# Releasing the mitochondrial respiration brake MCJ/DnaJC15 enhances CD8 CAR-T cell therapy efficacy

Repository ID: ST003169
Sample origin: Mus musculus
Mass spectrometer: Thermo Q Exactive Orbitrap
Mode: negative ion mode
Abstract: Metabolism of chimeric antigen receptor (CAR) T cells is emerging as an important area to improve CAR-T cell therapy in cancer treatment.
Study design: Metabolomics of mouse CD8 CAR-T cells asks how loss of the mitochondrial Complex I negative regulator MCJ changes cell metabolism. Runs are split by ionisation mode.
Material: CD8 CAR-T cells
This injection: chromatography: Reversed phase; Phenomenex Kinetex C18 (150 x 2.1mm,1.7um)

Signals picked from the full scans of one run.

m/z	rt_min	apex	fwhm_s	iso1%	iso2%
292.203	1.93	3.6e5	3	-	-
327.145	1.93	3.3e5	9	-	-
403.234	1.93	2.5e5	15	-	-
401.182	1.93	2.2e5	12	-	-
546.247	1.93	2.2e5	9	-	-
323.169	1.93	1.8e5	3	-	-
269.103	1.93	1.6e5	15	-	-
654.362	1.93	1.5e5	5	-	-
615.302	1.93	1.1e5	4	-	-
780.430	1.93	1.1e5	3	-	-
666.362	1.93	1.0e5	2	-	-
293.196	1.93	9.3e4	3	-	-
283.155	1.94	4.4e5	13	-	-
483.352	1.94	2.2e5	9	-	-
445.245	1.94	1.9e5	14	-	-
492.237	1.94	1.9e5	5	-	-
629.318	1.94	1.7e5	3	-	-
422.328	1.94	1.6e5	8	-	-
491.250	1.94	1.4e5	8	-	-
282.208	1.94	1.3e5	2	-	-
137.097	1.94	1.1e5	2	-	-
186.122	1.94	1.1e5	2	-	-
347.208	1.94	1.1e5	6	-	-
508.268	1.94	1.1e5	3	-	-
766.451	1.94	1.1e5	3	-	-
638.331	1.94	1.0e5	3	-	-
155.108	1.94	5.8e5	3	-	-
656.378	1.94	5.4e5	13	-	-
371.171	1.94	2.6e5	11	-	-
345.228	1.94	2.3e5	9	-	-
415.197	1.94	2.2e5	14	-	-
85.029	1.94	2.2e5	22	-	-
275.114	1.94	1.6e5	2	-	-
274.138	1.94	1.4e5	3	-	-
790.451	1.94	1.4e5	3	-	-
288.153	1.94	1.3e5	6	-	-
681.382	1.94	1.2e5	3	-	-
692.414	1.94	1.1e5	4	-	-
734.388	1.94	1.1e5	2	-	-
620.357	1.94	1.1e5	2	-	-
369.192	1.94	1.1e5	3	-	-
950.559	1.94	1.1e5	2	-	-
355.140	1.94	9.5e4	6	-	-
144.045	1.95	2.1e5	3	-	-
602.346	1.95	1.9e5	11	-	-
354.204	1.95	1.9e5	2	-	-
538.351	1.95	1.5e5	9	-	-
349.150	1.95	1.4e5	10	-	-
758.425	1.95	1.0e5	2	-	-
237.098	1.95	5.8e5	10	-	-
209.155	1.95	2.6e5	2	-	-
341.179	1.95	1.9e5	2	-	-
399.166	1.95	1.1e5	12	-	-
471.260	1.95	1.1e5	2	-	-
273.171	1.96	5.9e5	4	-	-
401.218	1.96	2.7e5	7	-	-
477.234	1.96	1.5e5	9	-	-
473.276	1.96	1.3e5	3	-	-
457.281	1.96	1.1e5	2	-	-
482.349	1.96	6.2e5	11	-	-
397.227	1.96	4.8e5	3	-	-
587.308	1.96	4.6e5	3	35	-
403.197	1.96	4.6e5	8	26	-
421.227	1.96	4.2e5	2	-	-
363.181	1.96	4.2e5	3	-	-
668.378	1.96	3.9e5	12	39	-
323.190	1.96	3.7e5	2	-	-
680.378	1.96	3.7e5	13	-	-
441.253	1.96	3.2e5	2	-	-
642.363	1.96	3.2e5	13	-	-
480.310	1.96	3.1e5	12	-	-
555.350	1.96	2.9e5	10	-	-
726.420	1.96	2.8e5	10	-	-
197.118	1.96	2.7e5	21	-	-
541.334	1.96	2.4e5	10	-	-
710.426	1.96	2.3e5	12	-	-
724.404	1.96	2.3e5	14	-	-
580.362	1.96	2.2e5	13	-	-
297.120	1.96	2.1e5	11	-	-
485.279	1.96	1.9e5	2	-	-
683.397	1.96	1.7e5	15	-	-
208.106	1.96	1.7e5	12	-	-
337.185	1.96	1.6e5	4	-	-
361.223	1.96	1.5e5	10	-	-
505.266	1.96	1.5e5	5	-	-
405.177	1.96	1.4e5	10	-	-
766.415	1.96	1.3e5	9	-	-
684.373	1.96	1.2e5	4	-	-
889.527	1.96	1.1e5	3	-	-
844.535	1.96	1.1e5	1	-	-
636.352	1.97	2.6e5	10	-	-
405.213	1.97	2.6e5	11	-	-
447.224	1.97	2.3e5	15	-	-
301.202	1.97	1.8e5	10	-	-
736.404	1.97	1.7e5	9	-	-
120.032	1.97	1.7e5	67	-	-
391.234	1.97	1.5e5	11	-	-
489.234	1.97	1.1e5	2	-	-
503.250	1.97	1.1e5	6	-	-
691.403	1.97	4.2e5	10	-	-
